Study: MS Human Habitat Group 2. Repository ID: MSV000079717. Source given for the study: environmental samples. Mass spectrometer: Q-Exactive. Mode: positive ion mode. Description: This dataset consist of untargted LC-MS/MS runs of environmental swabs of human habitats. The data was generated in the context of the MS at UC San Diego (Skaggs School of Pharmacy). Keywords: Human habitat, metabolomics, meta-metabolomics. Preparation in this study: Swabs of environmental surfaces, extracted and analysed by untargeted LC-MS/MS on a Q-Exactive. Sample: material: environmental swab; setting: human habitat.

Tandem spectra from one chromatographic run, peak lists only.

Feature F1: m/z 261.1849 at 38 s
261.1848 (100), 237.9121 (14), 205.1244 (10), 149.0253 (14), 135.0820 (2), 84.9610 (3)

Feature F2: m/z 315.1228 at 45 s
150.0630 (12), 149.0597 (100), 105.0351 (22), 102.0926 (2)

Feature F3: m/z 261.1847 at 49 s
261.1847 (100), 238.7775 (4), 237.9118 (30), 205.1246 (14), 149.0255 (16), 84.9609 (6)

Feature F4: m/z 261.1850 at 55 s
261.1848 (100), 255.7543 (4), 237.9122 (40), 219.8980 (4), 205.1248 (9), 161.1188 (4), 161.1040 (4), 149.0251 (17), 118.0328 (4), 116.0539 (5), 107.0861 (4), 84.9608 (8)

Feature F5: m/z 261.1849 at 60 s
261.1844 (100), 259.0668 (4), 237.9123 (21), 205.1247 (13), 149.0244 (7), 149.0063 (4), 131.0509 (4), 116.0545 (5), 84.9608 (5)

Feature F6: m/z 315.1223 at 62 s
150.0629 (13), 149.0597 (100), 105.0350 (16), 102.0926 (3)

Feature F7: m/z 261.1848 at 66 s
261.1848 (100), 237.9125 (34), 205.1239 (8), 176.9873 (4), 149.0242 (12), 87.9879 (4), 84.9609 (9), 76.0563 (4)

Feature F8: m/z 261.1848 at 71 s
261.1845 (100), 237.9117 (21), 205.1244 (6), 149.0251 (16), 84.9606 (6)

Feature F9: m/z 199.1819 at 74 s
199.1806 (52), 195.9454 (7), 194.9924 (6), 194.9437 (46), 181.0876 (6), 177.9570 (22), 176.9828 (18), 169.0493 (20), 158.9612 (42), 158.0045 (6), 156.9841 (12), 155.9750 (23), 155.0723 (16), 153.9561 (23), 146.9614 (65), 141.0560 (6), 140.0468 (42), 135.9456 (30), 128.9509 (100), 125.9629 (13), 125.0042 (19), 114.9726 (6), 114.0562 (6), 100.0761 (48), 95.0870 (6), 95.0503 (18), 88.9698 (14), 83.0869 (13)

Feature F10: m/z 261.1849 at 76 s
261.1847 (100), 237.9118 (27), 205.1248 (5), 185.9295 (4), 149.0250 (17), 120.0731 (4), 114.8752 (4), 95.8984 (4), 84.9609 (9)

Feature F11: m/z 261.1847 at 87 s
261.1845 (100), 242.2235 (4), 237.9125 (22), 205.1235 (11), 159.0088 (4), 149.0250 (18), 83.9920 (3)

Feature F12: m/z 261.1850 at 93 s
261.1848 (100), 255.9238 (6), 237.9079 (38), 205.1237 (8), 149.0240 (11), 120.9425 (4), 84.9605 (7)

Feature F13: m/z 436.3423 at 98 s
431.0916 (3), 423.4583 (3), 308.0444 (3), 259.3230 (3), 256.0223 (3), 167.0364 (15), 150.0288 (11), 149.0233 (100)

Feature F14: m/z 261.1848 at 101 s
261.1844 (100), 237.9124 (26), 220.9374 (5), 205.1239 (8), 201.0272 (4), 199.0677 (5), 152.1193 (4), 149.0243 (9), 90.9774 (5), 84.9609 (7)

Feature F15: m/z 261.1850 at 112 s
261.1850 (100), 237.9123 (21), 149.0248 (19), 111.8916 (5)

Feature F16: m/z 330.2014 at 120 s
308.9028 (4), 280.3415 (4), 248.7625 (4), 208.1296 (6), 207.1239 (61), 166.0992 (7), 165.1136 (46), 149.0598 (100), 128.8826 (3), 125.0727 (6), 124.0886 (64), 110.9250 (4), 105.0344 (6), 83.0618 (5)

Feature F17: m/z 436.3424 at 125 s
404.8963 (3), 381.3349 (2), 355.7333 (2), 331.0656 (2), 168.0397 (4), 167.0364 (14), 167.0239 (3), 150.0287 (13), 149.0233 (100), 77.0349 (3)

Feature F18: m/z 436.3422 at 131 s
371.3094 (2), 329.1253 (2), 194.1698 (2), 167.0362 (14), 150.0287 (12), 149.0233 (100)

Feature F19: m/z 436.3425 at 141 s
241.1222 (2), 167.0363 (18), 150.0292 (14), 149.0234 (100), 133.9813 (3), 120.1210 (3), 118.8964 (2)

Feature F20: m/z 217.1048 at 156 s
217.1049 (100), 197.0130 (6), 194.9434 (49), 190.9644 (4), 172.9528 (30), 157.0278 (6), 154.9427 (13), 152.9320 (4), 105.0346 (7), 97.1023 (5), 80.8923 (4)

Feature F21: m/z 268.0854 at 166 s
264.0870 (4), 263.0800 (56), 246.0778 (14), 245.0694 (100), 245.0454 (7), 244.8881 (3), 228.0652 (3), 227.0588 (44), 209.1195 (3), 209.0497 (3), 202.0994 (2), 171.0352 (4), 162.0645 (2), 125.0611 (3), 123.0813 (2), 111.0809 (2), 109.1027 (3), 105.0348 (8), 99.0453 (3), 95.0867 (4), 83.9555 (2), 83.0872 (2), 81.0709 (3)

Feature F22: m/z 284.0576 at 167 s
279.0564 (8), 263.0831 (6), 262.0448 (17), 261.0417 (100), 253.0882 (2), 245.0730 (8), 243.0352 (10), 240.2356 (11), 239.1494 (2), 225.0223 (3), 187.0060 (12), 133.0875 (3), 90.9489 (3), 89.0610 (7)

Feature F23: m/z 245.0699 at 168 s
245.0734 (36), 228.0663 (3), 227.0621 (16), 124.0871 (100)

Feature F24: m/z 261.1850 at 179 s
261.1849 (100), 249.2148 (6), 237.9106 (11), 205.1253 (9), 198.0461 (5), 175.0292 (8), 149.0257 (38), 145.1040 (5), 90.9776 (16)

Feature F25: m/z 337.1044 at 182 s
337.1039 (100), 286.0741 (4), 187.9509 (4), 184.9904 (4), 170.1124 (4), 168.8393 (5), 160.1194 (4), 149.0720 (10), 143.0030 (5), 83.8652 (5)

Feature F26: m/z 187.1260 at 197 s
187.1292 (55), 181.9520 (7), 169.0875 (6), 163.9416 (7), 163.1173 (14), 163.0034 (5), 148.0889 (18), 146.9627 (7), 141.0925 (16), 137.9874 (5), 128.9517 (6), 123.9466 (14), 123.1182 (4), 123.0806 (34), 119.9766 (6), 116.9533 (4), 107.0619 (16), 105.9364 (6), 105.0712 (6), 105.0494 (6), 99.0814 (6), 95.0867 (8), 93.0378 (5), 88.0220 (100), 84.9611 (23), 83.0869 (19), 81.0712 (16), 79.0221 (6)

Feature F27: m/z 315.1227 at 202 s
232.9317 (3), 150.0632 (13), 149.0597 (100), 105.0350 (21)

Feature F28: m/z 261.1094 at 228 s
261.1087 (100), 246.1631 (6), 237.9104 (12), 214.2165 (49), 205.1248 (10), 175.0295 (8), 149.0237 (40), 122.0825 (8), 116.0535 (6), 90.9780 (30)

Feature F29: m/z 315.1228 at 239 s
150.0632 (11), 149.0597 (100), 105.0350 (19)

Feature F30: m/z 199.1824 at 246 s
199.1804 (51), 181.0875 (5), 176.9743 (16), 169.0507 (5), 158.9636 (35), 158.1541 (18), 153.9562 (23), 146.9613 (82), 140.0485 (22), 135.9471 (37), 131.9753 (4), 128.9509 (100), 125.9628 (11), 125.0041 (5), 114.9728 (6), 114.0563 (5), 107.9514 (10), 107.0870 (11), 100.0760 (37), 99.0818 (6), 97.1024 (6), 95.0870 (10), 95.0503 (6), 93.0713 (12), 90.9487 (6), 88.9697 (12), 83.0868 (15), 81.0712 (4)
